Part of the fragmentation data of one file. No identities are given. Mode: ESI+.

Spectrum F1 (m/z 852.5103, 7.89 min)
+++ > 20 %: 754.540 / 571.468 / 695.465 / 146.982
++ 5–20 %: 540.800 / 218.207 / 86.096 / 121.146 / 184.074 / 105.889

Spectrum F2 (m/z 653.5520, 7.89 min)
+++ > 20 %: 653.552 / 480.205 / 329.350 / 118.881

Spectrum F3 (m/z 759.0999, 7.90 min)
+++ > 20 %: 184.073
+ ≤ 5 %: 185.077

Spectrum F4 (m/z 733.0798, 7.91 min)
+++ > 20 %: 184.073
++ 5–20 %: 185.077

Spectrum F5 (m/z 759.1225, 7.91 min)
+++ > 20 %: 184.073
+ ≤ 5 %: 185.077

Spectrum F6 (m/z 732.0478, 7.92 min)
+++ > 20 %: 184.073

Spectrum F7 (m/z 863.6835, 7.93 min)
+++ > 20 %: 184.073 / 603.534
++ 5–20 %: 732.548
+ ≤ 5 %: 215.262

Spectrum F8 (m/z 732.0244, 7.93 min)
+++ > 20 %: 184.073

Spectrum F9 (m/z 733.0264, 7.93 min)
+++ > 20 %: 184.073
+ ≤ 5 %: 185.077

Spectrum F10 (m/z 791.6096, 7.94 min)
+++ > 20 %: 184.073
++ 5–20 %: 185.077 / 650.527
+ ≤ 5 %: 733.551

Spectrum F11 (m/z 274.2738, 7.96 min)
+++ > 20 %: 274.274
+ ≤ 5 %: 165.476 / 127.735 / 55.978 / 145.853

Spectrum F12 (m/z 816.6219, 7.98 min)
+++ > 20 %: 184.073
++ 5–20 %: 758.566

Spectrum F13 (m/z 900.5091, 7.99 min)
+++ > 20 %: 780.550 / 721.477 / 597.486 / 146.982
++ 5–20 %: 575.501 / 86.097 / 214.881 / 217.120 / 143.006
+ ≤ 5 %: 78.058

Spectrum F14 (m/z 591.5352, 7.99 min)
+++ > 20 %: 591.530
++ 5–20 %: 300.805 / 535.814 / 350.083 / 102.130 / 554.275 / 102.037 / 83.085 / 260.074 / 85.915 / 105.137

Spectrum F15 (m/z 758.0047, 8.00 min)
+++ > 20 %: 184.073

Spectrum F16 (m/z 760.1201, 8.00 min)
+++ > 20 %: 184.073
++ 5–20 %: 185.077

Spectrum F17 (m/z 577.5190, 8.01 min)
+++ > 20 %: 577.514
++ 5–20 %: 81.070 / 109.102 / 97.102 / 95.086 / 71.086 / 265.255 / 83.086 / 341.301 / 195.197 / 455.945 / 180.127 / 69.070 / 67.055

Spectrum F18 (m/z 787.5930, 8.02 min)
+++ > 20 %: 184.073 / 603.535 / 185.077 / 186.078

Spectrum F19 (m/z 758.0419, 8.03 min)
+++ > 20 %: 184.073

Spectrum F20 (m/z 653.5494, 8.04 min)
+++ > 20 %: 653.547
++ 5–20 %: 419.935 / 210.200 / 365.434 / 91.055 / 71.086 / 225.091

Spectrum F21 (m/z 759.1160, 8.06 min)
+++ > 20 %: 184.073
+ ≤ 5 %: 185.077

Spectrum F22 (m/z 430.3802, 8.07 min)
+++ > 20 %: 430.381 / 165.091
++ 5–20 %: 164.083 / 311.293 / 205.122
+ ≤ 5 %: 61.988

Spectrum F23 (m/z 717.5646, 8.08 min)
+++ > 20 %: 184.073 / 576.507

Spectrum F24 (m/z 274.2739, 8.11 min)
+++ > 20 %: 274.274
+ ≤ 5 %: 91.376 / 269.997 / 106.087

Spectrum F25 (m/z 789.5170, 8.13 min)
+++ > 20 %: 648.504 / 604.538 / 164.008 / 184.073 / 120.966 / 789.527 / 603.536
++ 5–20 %: 746.476 / 341.307 / 626.521 / 647.499 / 329.086 / 441.430 / 59.050 / 227.735

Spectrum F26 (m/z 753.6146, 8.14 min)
+++ > 20 %: 184.073
+ ≤ 5 %: 753.613

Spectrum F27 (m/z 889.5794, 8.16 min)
+++ > 20 %: 629.546 / 184.074 / 712.685 / 606.730 / 230.845 / 408.228

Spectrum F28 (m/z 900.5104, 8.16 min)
+++ > 20 %: 780.546 / 721.475 / 597.481 / 146.982 / 86.096 / 602.233
++ 5–20 %: 175.132 / 83.083 / 65.001

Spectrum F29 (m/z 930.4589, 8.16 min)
+++ > 20 %: 810.508
++ 5–20 %: 276.005 / 364.757 / 651.597 / 348.923 / 85.021 / 175.146 / 125.080 / 71.042 / 133.894

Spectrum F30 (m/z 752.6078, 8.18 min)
+++ > 20 %: 184.073

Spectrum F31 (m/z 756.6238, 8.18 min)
+++ > 20 %: 184.073 / 185.077 / 186.078
++ 5–20 %: 756.619

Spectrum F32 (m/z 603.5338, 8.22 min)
+++ > 20 %: 603.530 / 95.085 / 254.050
++ 5–20 %: 96.067

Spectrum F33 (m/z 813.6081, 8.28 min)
+++ > 20 %: 184.073 / 185.077
++ 5–20 %: 186.078 / 629.554

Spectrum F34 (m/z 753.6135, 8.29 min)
+++ > 20 %: 184.074
+ ≤ 5 %: 753.613

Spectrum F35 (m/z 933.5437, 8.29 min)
+++ > 20 %: 286.990 / 933.545
++ 5–20 %: 656.565

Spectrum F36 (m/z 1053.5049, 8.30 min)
+++ > 20 %: 933.542 / 286.989
++ 5–20 %: 1053.494 / 447.217 / 104.898

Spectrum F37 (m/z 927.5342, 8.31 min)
+++ > 20 %: 298.993 / 927.535
++ 5–20 %: 621.483 / 385.803

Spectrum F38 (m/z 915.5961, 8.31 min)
+++ > 20 %: 655.562 / 184.074
++ 5–20 %: 341.304 / 130.904 / 675.276 / 174.788 / 242.230 / 142.068 / 74.085

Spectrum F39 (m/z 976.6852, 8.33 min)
+++ > 20 %: 88.112
++ 5–20 %: 781.541 / 645.171
+ ≤ 5 %: 402.077 / 131.028 / 164.171 / 210.776 / 92.876

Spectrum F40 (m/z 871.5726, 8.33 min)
+++ > 20 %: 341.304 / 501.261 / 291.085 / 298.990

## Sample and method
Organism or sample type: Homo sapiens
Mass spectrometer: Thermo Q Exactive Orbitrap
Study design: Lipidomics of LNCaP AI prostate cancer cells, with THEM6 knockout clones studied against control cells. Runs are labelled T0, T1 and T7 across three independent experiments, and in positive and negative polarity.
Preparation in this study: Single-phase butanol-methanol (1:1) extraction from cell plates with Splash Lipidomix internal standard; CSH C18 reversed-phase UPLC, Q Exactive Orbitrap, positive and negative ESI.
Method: positive polarity, reversed-phase C18
Material: LNCaP AI cells
Extract: butanol-methanol (1:1)
Strain: LNCaP AI
Project: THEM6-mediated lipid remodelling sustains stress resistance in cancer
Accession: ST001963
